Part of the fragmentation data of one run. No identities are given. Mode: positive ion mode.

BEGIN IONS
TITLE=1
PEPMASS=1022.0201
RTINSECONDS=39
943.988 999
564.706 320
709.746 287
944.068 268
614.298 235
791.626 202
944.959 196
550.910 163
831.540 163
882.025 157
945.983 150
962.157 104
954.474 72
END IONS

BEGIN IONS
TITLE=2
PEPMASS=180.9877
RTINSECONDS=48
101.004 999
167.060 593
128.935 527
103.058 505
138.053 505
125.989 307
END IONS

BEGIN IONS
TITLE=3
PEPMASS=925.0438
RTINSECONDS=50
922.007 999
923.011 442
677.974 105
789.987 100
678.973 44
433.948 43
END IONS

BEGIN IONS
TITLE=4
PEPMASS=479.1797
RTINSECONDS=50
291.056 999
299.055 771
257.088 554
273.055 532
229.031 521
364.873 521
143.976 510
152.957 510
189.011 500
289.057 500
290.058 500
343.182 489
289.891 467
314.923 467
164.135 456
357.207 456
271.041 445
98.979 423
END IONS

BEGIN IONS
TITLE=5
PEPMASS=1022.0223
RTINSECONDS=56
943.980 999
944.114 291
380.871 243
182.079 222
945.934 217
944.971 211
626.936 206
629.211 196
753.705 180
702.290 169
849.908 169
502.831 164
983.879 159
507.111 148
375.159 143
948.433 69
END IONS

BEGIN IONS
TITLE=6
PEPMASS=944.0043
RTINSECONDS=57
943.991 999
292.142 495
821.634 451
231.098 407
498.471 354
857.520 345
442.462 336
836.845 310
553.276 292
840.990 283
415.782 274
543.892 274
770.020 274
627.026 256
553.688 248
779.638 248
843.965 239
668.661 221
END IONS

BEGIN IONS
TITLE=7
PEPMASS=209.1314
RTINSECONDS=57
95.060 999
209.130 747
96.072 260
149.107 248
156.963 227
165.070 218
173.134 197
182.117 197
122.084 185
163.123 172
191.141 172
184.970 168
103.064 155
178.906 155
121.076 151
138.131 147
147.087 139
123.091 76
END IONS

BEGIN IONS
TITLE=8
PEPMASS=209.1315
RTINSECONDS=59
95.061 999
209.128 619
163.122 279
123.090 247
109.081 214
136.112 214
134.901 210
168.982 190
96.067 186
133.062 186
122.084 178
121.076 166
135.088 166
133.987 150
137.108 146
179.119 121
165.103 101
153.934 65
END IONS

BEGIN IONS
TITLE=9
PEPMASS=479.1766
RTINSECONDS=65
289.058 999
163.127 462
150.113 454
209.920 438
262.174 363
323.207 355
243.155 330
213.008 314
254.011 314
290.061 305
300.019 305
273.044 297
301.061 297
479.177 297
189.096 289
281.051 289
292.075 281
398.662 281
END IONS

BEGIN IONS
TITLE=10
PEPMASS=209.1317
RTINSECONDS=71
209.130 999
95.061 876
96.069 798
135.092 379
121.077 364
163.123 260
147.093 251
181.135 201
133.077 199
122.087 174
148.103 170
161.108 138
164.123 132
191.121 130
136.108 128
163.091 117
93.057 115
137.068 113
END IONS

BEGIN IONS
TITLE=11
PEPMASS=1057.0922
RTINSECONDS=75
943.987 999
136.073 738
944.003 638
945.009 377
107.964 353
849.339 338
114.100 284
944.863 277
879.981 261
767.741 246
157.016 223
944.981 223
945.500 215
1001.966 207
1012.008 207
977.945 200
858.984 192
519.942 177
END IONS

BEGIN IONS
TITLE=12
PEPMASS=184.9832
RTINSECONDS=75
97.970 999
102.090 859
117.980 841
125.041 841
116.025 806
158.970 736
115.965 719
117.052 701
104.988 648
114.958 648
130.954 648
109.042 631
143.053 596
90.995 386
101.039 123
END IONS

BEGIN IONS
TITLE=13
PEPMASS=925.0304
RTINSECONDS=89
922.013 999
923.016 298
677.973 118
565.965 67
789.985 63
341.941 43
657.958 43
236.953 41
454.948 41
361.940 40
END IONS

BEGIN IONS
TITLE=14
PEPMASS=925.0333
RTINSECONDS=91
922.007 999
923.016 339
789.994 190
677.980 123
566.962 59
END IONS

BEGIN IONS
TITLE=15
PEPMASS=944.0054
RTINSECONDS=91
223.945 999
872.017 975
266.078 903
424.455 856
698.776 832
565.998 809
545.941 785
707.008 785
165.932 761
451.902 761
777.078 714
937.414 618
636.782 500
570.762 476
840.286 285
934.157 285
929.048 262
665.269 190
END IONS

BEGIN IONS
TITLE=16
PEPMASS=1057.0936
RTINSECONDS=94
943.998 999
944.986 437
942.418 414
70.019 398
149.052 351
137.068 328
944.999 328
136.074 320
138.049 312
609.145 281
1038.025 265
132.899 258
659.599 258
977.936 234
921.988 226
1052.529 219
801.969 187
1004.185 187
END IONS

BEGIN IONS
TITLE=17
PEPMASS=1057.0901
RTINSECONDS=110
136.077 999
943.992 526
944.956 400
710.378 283
401.353 244
575.808 239
650.040 210
894.435 200
1039.950 200
678.974 190
944.998 190
677.968 185
479.879 180
793.577 175
945.365 161
1037.929 161
945.047 156
967.208 156
END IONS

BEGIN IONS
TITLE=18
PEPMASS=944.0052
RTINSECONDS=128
735.739 999
301.210 740
364.991 685
442.475 685
842.272 685
133.982 648
600.769 611
874.517 574
268.969 537
498.805 518
930.383 500
667.710 407
676.818 407
577.089 296
794.760 296
553.047 222
614.772 203
758.582 92
END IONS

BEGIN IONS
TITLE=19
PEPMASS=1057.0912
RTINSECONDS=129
943.995 999
136.075 933
1035.936 401
114.104 355
946.004 296
295.024 263
944.455 250
115.088 243
515.220 237
685.873 237
918.016 217
574.787 210
944.989 210
945.102 197
714.622 191
1006.943 171
810.684 164
923.058 151
END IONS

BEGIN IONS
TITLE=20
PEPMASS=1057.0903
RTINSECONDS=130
944.001 999
945.004 413
136.075 387
688.732 180
454.954 150
806.648 139
880.572 139
137.087 135
839.911 135
900.689 131
817.640 128
754.853 124
129.050 120
944.184 116
578.749 113
643.091 98
928.181 90
593.803 86
END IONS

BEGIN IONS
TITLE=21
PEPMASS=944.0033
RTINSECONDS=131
401.855 999
623.796 976
425.333 929
684.691 836
757.798 790
788.058 743
619.801 720
784.631 720
926.539 673
417.875 650
656.316 650
730.775 604
888.623 534
295.017 511
754.618 418
312.350 372
783.272 325
490.999 302
END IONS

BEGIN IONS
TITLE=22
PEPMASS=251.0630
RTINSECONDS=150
108.045 999
198.923 654
158.075 509
96.059 500
56.943 490
234.939 490
109.046 454
156.013 445
107.999 436
114.945 436
168.057 409
184.973 409
195.911 409
92.047 400
159.998 400
164.919 400
158.002 390
147.042 381
END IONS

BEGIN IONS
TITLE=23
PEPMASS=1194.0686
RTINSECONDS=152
273.041 999
175.064 324
274.039 317
295.036 303
1109.162 303
1048.130 276
46.930 269
567.050 269
922.007 255
864.599 234
133.982 227
524.760 227
727.798 227
803.672 227
964.647 207
1012.788 200
699.792 172
753.640 165
END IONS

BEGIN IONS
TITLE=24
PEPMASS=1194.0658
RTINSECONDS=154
273.038 999
274.039 263
758.763 263
825.914 243
405.951 230
860.811 217
275.104 210
383.880 204
944.050 204
275.041 197
506.878 197
688.994 197
904.744 197
945.990 177
684.712 171
974.545 171
806.768 164
999.556 164
END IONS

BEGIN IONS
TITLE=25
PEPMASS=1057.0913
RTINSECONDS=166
943.995 999
136.073 344
945.989 244
944.961 228
413.929 189
579.827 189
443.124 178
785.579 172
697.729 155
884.622 155
1029.922 155
794.086 150
803.864 150
395.192 144
945.004 133
466.982 128
952.200 117
996.317 117
END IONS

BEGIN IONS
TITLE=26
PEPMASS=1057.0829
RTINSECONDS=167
943.995 999
768.983 426
945.031 426
630.675 416
599.458 407
136.076 370
843.688 370
874.311 370
787.544 351
930.633 342
633.898 314
334.314 305
205.075 287
933.349 278
537.197 259
774.640 250
961.948 250
837.117 240
END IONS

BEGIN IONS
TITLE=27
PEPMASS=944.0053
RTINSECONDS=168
107.976 999
681.003 888
408.175 869
851.893 758
910.698 758
645.910 721
526.023 703
359.226 685
336.931 666
594.997 648
286.129 629
396.158 629
556.929 629
719.910 610
860.985 555
592.780 536
653.153 536
732.729 518
END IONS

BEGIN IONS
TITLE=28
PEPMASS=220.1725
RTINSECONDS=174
107.048 999
161.098 525
131.052 390
133.062 390
102.050 286
103.033 286
147.076 234
105.073 229
162.102 229
132.051 218
178.129 208
205.089 208
103.050 203
108.058 203
128.066 203
146.070 203
145.067 177
103.104 172
END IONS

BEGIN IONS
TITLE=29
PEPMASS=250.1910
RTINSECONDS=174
102.089 999
101.027 937
123.120 577
145.048 577
117.114 556
133.035 525
116.105 505
124.117 505
144.093 484
200.952 463
99.988 453
159.073 422
120.060 402
198.182 402
198.909 381
165.026 371
170.962 350
199.032 340
END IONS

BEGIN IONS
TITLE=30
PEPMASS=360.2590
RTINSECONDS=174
342.241 999
178.084 335
333.277 324
95.088 318
350.883 285
157.103 269
184.156 269
193.000 252
140.143 247
314.309 247
106.866 241
249.018 214
116.124 209
143.079 209
297.209 209
224.944 198
125.097 192
211.139 192
END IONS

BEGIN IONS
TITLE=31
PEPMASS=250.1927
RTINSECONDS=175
102.092 999
116.106 889
123.117 789
67.984 629
234.948 559
140.954 539
146.054 519
62.076 509
103.098 509
117.997 480
120.056 470
152.950 450
156.964 450
147.059 440
56.976 420
227.963 420
115.963 410
198.180 400
END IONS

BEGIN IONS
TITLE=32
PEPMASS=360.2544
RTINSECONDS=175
342.243 999
360.257 775
278.966 281
339.003 270
325.231 265
154.082 260
165.072 219
291.021 219
131.091 213
88.956 208
93.063 198
160.981 198
198.101 198
305.223 198
343.237 198
324.242 187
285.110 177
136.122 172
END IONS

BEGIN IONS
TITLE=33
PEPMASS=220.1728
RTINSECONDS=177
107.050 999
133.066 298
161.097 150
131.051 147
105.071 127
134.067 90
146.074 89
176.105 88
112.115 83
108.050 71
121.068 66
98.894 56
104.058 56
101.951 54
103.057 53
145.066 51
169.922 50
86.950 49
END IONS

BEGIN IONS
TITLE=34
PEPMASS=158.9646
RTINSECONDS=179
154.072 999
153.882 959
155.062 919
146.080 879
156.082 819
157.083 699
105.000 659
129.064 639
98.961 459
END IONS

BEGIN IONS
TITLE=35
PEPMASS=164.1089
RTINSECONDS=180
160.077 999
145.055 541
146.062 346
136.112 290
131.082 285
158.056 273
110.092 262
119.055 262
95.082 257
159.073 251
84.026 246
118.064 246
130.065 246
156.045 246
144.083 234
95.101 229
116.972 223
161.072 223
END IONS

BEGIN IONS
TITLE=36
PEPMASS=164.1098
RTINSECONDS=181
160.075 999
117.059 222
146.061 222
161.077 218
158.059 181
130.064 156
145.054 119
155.057 117
110.099 111
139.051 107
46.964 101
161.051 101
147.065 95
157.071 95
144.045 93
156.072 93
89.041 90
154.065 88
END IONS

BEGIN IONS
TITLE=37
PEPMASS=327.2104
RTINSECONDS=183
327.206 999
253.127 482
309.198 421
184.073 353
198.093 318
174.087 257
252.119 257
160.075 255
172.075 240
310.201 237
169.051 230
225.111 217
226.118 212
145.050 209
168.136 204
183.066 197
255.800 192
249.108 184
END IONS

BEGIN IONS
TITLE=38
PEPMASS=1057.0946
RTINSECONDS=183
943.980 999
136.073 492
508.183 365
801.119 343
210.070 328
609.346 313
747.963 313
496.913 306
632.215 268
330.761 239
179.180 231
682.869 231
944.996 224
950.955 186
132.980 179
864.921 179
1053.769 171
465.839 164
END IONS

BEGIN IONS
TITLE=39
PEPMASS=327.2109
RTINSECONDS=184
327.206 999
160.076 638
172.077 573
309.197 395
110.096 324
145.053 282
251.117 243
186.093 229
184.076 226
227.117 218
210.097 205
224.105 199
281.166 195
158.060 193
253.129 187
198.089 179
171.065 171
310.197 162
END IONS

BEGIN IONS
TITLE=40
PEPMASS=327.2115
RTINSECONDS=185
309.196 999
160.075 960
186.090 609
251.119 427
310.200 417
184.073 410
227.121 349
110.096 301
168.139 250
281.163 243
161.077 233
253.133 233
196.074 221
198.089 219
172.076 217
212.106 185
213.101 179
201.113 176
END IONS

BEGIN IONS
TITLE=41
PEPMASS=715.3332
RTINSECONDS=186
389.128 999
407.134 797
409.130 563
408.149 498
327.207 488
390.131 450
391.126 378
328.205 264
332.062 261
408.087 199
441.069 199
557.277 189
411.120 182
285.321 179
715.327 175
409.363 165
391.171 158
550.765 158
END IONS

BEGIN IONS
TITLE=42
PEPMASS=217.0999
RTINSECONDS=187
160.077 999
116.055 246
145.078 246
110.098 236
134.054 236
144.046 222
145.053 222
176.029 217
137.878 208
146.061 203
155.106 203
112.091 193
146.083 183
159.063 183
131.066 179
161.075 179
117.058 174
155.072 174
END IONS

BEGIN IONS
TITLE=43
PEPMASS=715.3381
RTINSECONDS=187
327.205 999
407.145 772
389.128 513
391.124 347
408.144 270
360.096 227
390.144 224
410.129 203
279.006 198
409.143 192
387.109 184
389.967 174
332.054 168
715.328 168
392.128 166
277.217 155
82.031 142
334.058 142
END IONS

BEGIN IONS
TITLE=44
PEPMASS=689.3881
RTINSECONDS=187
327.206 999
328.209 147
309.200 138
310.190 123
73.936 93
327.263 92
169.155 74
210.165 73
160.078 71
279.236 70
110.889 68
519.884 68
137.124 67
212.112 65
306.006 64
174.945 60
350.994 60
329.217 57
END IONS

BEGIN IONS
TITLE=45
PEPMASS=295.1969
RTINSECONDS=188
102.092 999
202.111 646
123.118 580
216.124 497
103.098 371
164.107 341
101.901 323
115.065 311
144.060 311
124.022 305
227.140 293
233.094 287
95.090 281
102.120 275
183.072 275
189.083 269
64.955 263
160.043 257
END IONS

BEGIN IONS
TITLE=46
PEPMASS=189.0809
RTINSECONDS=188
174.065 999
145.055 794
160.077 666
81.087 529
130.069 418
117.055 384
159.065 384
156.067 341
105.951 333
165.075 299
133.051 282
118.066 273
132.040 256
146.063 213
173.047 196
119.068 68
END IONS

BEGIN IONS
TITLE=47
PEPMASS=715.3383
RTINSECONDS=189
389.127 999
407.140 579
409.141 445
391.126 292
408.149 201
715.338 146
390.134 144
160.076 130
388.887 121
360.095 119
334.057 112
248.061 105
280.161 103
479.783 103
671.841 103
136.078 96
252.140 96
123.148 94
END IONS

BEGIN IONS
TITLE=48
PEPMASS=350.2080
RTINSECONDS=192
202.108 999
145.048 620
216.120 590
102.093 474
123.119 454
159.069 262
156.107 257
249.904 252
156.891 247
217.120 237
245.151 227
143.094 222
162.071 222
203.116 222
236.959 212
266.126 212
107.974 207
209.119 207
END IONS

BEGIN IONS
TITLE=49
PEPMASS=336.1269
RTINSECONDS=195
320.091 999
321.097 542
292.097 480
278.069 444
304.095 434
336.124 434
293.099 368
279.079 312
306.073 283
100.041 187
109.987 184
310.955 181
202.110 177
307.087 177
146.068 174
216.950 174
205.078 168
305.118 161
END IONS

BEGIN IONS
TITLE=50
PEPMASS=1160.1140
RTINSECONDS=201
239.089 999
216.054 225
242.045 225
1118.248 225
84.051 217
741.282 217
790.742 205
213.246 189
162.003 185
194.193 185
210.053 173
648.163 173
239.137 169
240.090 169
848.904 165
235.155 160
901.627 156
1145.945 156
END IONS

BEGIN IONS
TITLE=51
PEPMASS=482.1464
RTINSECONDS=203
133.029 999
106.069 652
325.748 369
248.971 305
285.147 299
233.021 262
134.033 246
341.234 230
375.368 230
122.040 219
195.930 203
281.048 198
323.210 198
409.681 187
207.032 171
172.041 160
323.296 85
133.156 53
END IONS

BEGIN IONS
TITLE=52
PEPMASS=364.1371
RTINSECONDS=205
174.058 999
114.039 650
106.066 626
142.032 183
118.065 176
114.002 147
175.061 94
192.050 87
96.046 84
162.038 78
130.061 76
146.061 75
216.089 72
164.054 71
165.065 66
121.013 58
115.038 57
202.081 56
END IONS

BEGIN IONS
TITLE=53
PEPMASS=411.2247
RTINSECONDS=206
191.119 999
192.122 249
250.052 156
110.065 151
193.116 145
140.824 136
184.067 130
275.117 130
135.106 127
184.935 127
163.078 122
165.075 122
275.087 122
89.871 119
156.069 119
150.936 113
255.119 113
295.003 113
END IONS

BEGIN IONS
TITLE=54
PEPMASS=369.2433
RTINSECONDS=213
172.129 999
98.095 415
221.092 374
127.160 333
241.018 326
280.118 320
277.884 299
170.120 279
296.832 279
261.144 265
145.019 245
192.061 245
226.073 238
128.971 224
163.023 224
151.866 217
171.999 217
180.929 211
END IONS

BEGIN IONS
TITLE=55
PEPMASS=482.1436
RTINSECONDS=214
133.029 999
106.067 297
308.874 197
116.126 187
131.974 180
190.050 174
105.034 170
142.062 170
238.082 170
356.843 167
203.874 164
267.098 157
153.004 154
234.018 154
134.036 150
175.056 150
118.064 144
188.017 144
END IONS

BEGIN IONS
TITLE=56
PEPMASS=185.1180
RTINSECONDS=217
98.987 999
100.959 619
133.042 579
49.056 549
135.090 500
116.972 360
155.059 290
116.047 270
118.968 250
END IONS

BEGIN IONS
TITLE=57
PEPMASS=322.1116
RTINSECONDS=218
307.085 999
279.087 434
123.115 348
322.109 338
195.218 256
220.087 246
148.025 241
250.090 227
292.057 222
308.090 217
182.948 212
305.877 212
131.953 208
114.038 203
135.076 203
145.048 203
149.054 203
264.072 203
END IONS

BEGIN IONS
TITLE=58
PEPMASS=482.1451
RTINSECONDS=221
133.028 999
106.068 137
174.057 132
172.038 97
135.030 71
192.052 66
220.069 61
71.926 58
359.234 58
165.068 57
114.006 56
312.885 56
114.036 55
162.035 54
361.940 54
118.062 53
157.073 53
356.831 53
END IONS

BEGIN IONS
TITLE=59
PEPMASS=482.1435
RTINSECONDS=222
133.029 999
134.032 341
106.068 189
174.052 137
149.008 110
105.043 108
221.080 104
190.035 100
171.057 96
114.036 94
132.044 94
175.056 94
202.102 94
157.018 92
184.083 89
200.047 89
111.908 83
270.047 83
END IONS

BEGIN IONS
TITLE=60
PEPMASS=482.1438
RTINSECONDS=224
133.028 999
118.067 290
146.061 178
106.067 172
134.033 163
130.067 147
105.037 134
83.993 125
190.033 125
451.001 125
285.073 123
171.057 120
164.053 118
222.043 114
120.097 112
128.057 112
102.949 107
69.093 105
END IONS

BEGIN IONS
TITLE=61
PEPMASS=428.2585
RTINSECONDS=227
279.172 999
155.121 503
97.076 479
148.122 471
142.077 455
157.957 406
359.253 366
334.092 349
173.050 341
199.097 341
111.122 325
288.206 325
163.145 317
194.110 317
257.065 292
274.147 292
181.935 284
359.336 284
END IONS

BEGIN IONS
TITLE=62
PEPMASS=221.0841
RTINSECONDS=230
163.040 999
133.028 698
147.047 578
162.064 536
190.061 451
126.938 337
160.066 319
133.067 307
102.044 301
131.055 301
132.061 301
111.057 295
146.059 283
159.047 283
107.046 277
148.110 271
178.063 271
161.059 259
END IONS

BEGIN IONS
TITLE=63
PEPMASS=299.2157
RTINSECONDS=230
299.218 999
185.117 766
193.087 446
186.114 353
198.130 346
238.159 326
210.119 320
273.897 320
183.120 306
223.040 306
199.133 300
251.057 300
212.146 293
123.115 273
145.053 273
289.963 273
227.164 266
255.059 260
END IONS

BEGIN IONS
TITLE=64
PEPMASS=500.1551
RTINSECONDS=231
133.029 999
134.031 167
261.107 133
106.066 93
261.077 91
105.035 85
128.053 73
173.068 70
132.044 64
277.088 62
216.088 57
114.038 54
147.090 54
262.110 50
280.131 45
175.035 41
278.129 41
107.071 41
END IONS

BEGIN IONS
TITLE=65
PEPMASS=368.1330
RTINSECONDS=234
106.066 999
160.043 451
115.022 342
157.078 342
113.030 331
245.051 331
307.112 331
158.071 325
53.951 320
91.055 320
167.168 308
115.058 297
185.116 297
183.109 291
146.059 285
161.044 285
207.123 285
130.060 280
END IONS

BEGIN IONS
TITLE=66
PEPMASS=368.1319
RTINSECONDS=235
189.070 999
174.057 770
160.042 647
106.068 598
244.086 516
129.061 434
83.069 426
134.979 426
116.057 410
146.078 410
147.083 401
238.116 401
173.196 385
175.095 385
105.025 377
157.073 360
162.033 360
168.077 360
END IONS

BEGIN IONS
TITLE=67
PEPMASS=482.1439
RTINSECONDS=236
133.029 999
106.067 201
134.032 191
105.035 80
118.067 78
172.039 48
135.038 46
END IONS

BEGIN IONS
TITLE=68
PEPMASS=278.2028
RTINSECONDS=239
111.069 999
137.085 192
152.108 158
209.129 143
103.053 106
276.184 87
263.176 86
136.077 76
140.106 70
150.094 63
151.098 61
134.094 55
262.168 52
112.113 45
END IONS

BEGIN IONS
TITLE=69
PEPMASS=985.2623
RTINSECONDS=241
504.114 999
314.045 392
505.129 377
354.091 230
346.912 226
313.960 218
704.480 218
424.976 202
298.202 194
314.997 194
186.084 178
120.104 170
197.049 170
609.886 170
188.999 166
196.034 166
128.048 163
506.123 159
END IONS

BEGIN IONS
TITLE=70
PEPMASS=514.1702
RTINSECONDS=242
133.029 999
106.066 199
105.034 103
160.046 93
134.030 92
114.036 78
242.069 69
204.063 67
333.089 67
173.069 59
259.077 58
169.098 57
172.045 56
142.072 55
199.047 54
287.094 54
202.103 52
319.117 52
END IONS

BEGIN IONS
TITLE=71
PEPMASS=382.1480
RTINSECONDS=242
173.073 999
187.057 946
233.084 755
216.067 701
152.048 627
313.220 595
127.051 574
229.775 574
178.087 563
253.092 563
242.063 542
141.045 510
114.038 478
119.046 478
160.043 478
206.091 478
247.074 478
267.088 478
END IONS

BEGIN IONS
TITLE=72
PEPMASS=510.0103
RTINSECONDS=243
133.030 999
106.067 292
135.044 206
220.081 183
202.085 176
222.081 173
105.038 166
158.057 166
285.128 166
95.027 163
298.095 163
335.971 159
132.042 156
293.979 156
201.065 153
157.031 146
391.096 146
178.092 143
END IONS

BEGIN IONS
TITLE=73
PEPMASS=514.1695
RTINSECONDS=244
133.029 999
186.057 205
146.057 134
106.066 131
160.043 116
287.082 113
105.034 102
134.032 100
259.065 95
142.068 88
133.170 78
178.087 77
268.972 76
82.098 75
204.066 71
107.037 67
143.986 67
170.097 66
END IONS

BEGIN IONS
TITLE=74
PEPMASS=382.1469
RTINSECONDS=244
287.086 999
160.040 881
173.073 763
141.047 644
128.127 601
118.070 591
145.082 591
156.040 591
214.073 591
106.066 569
130.058 537
180.076 526
226.080 526
140.051 516
146.062 516
187.054 516
207.084 494
330.960 494
END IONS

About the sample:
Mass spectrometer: maXis
Extract: methanol
Run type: standard
Dose: 10 µM
Project: NIH Pharmacologically Active Library
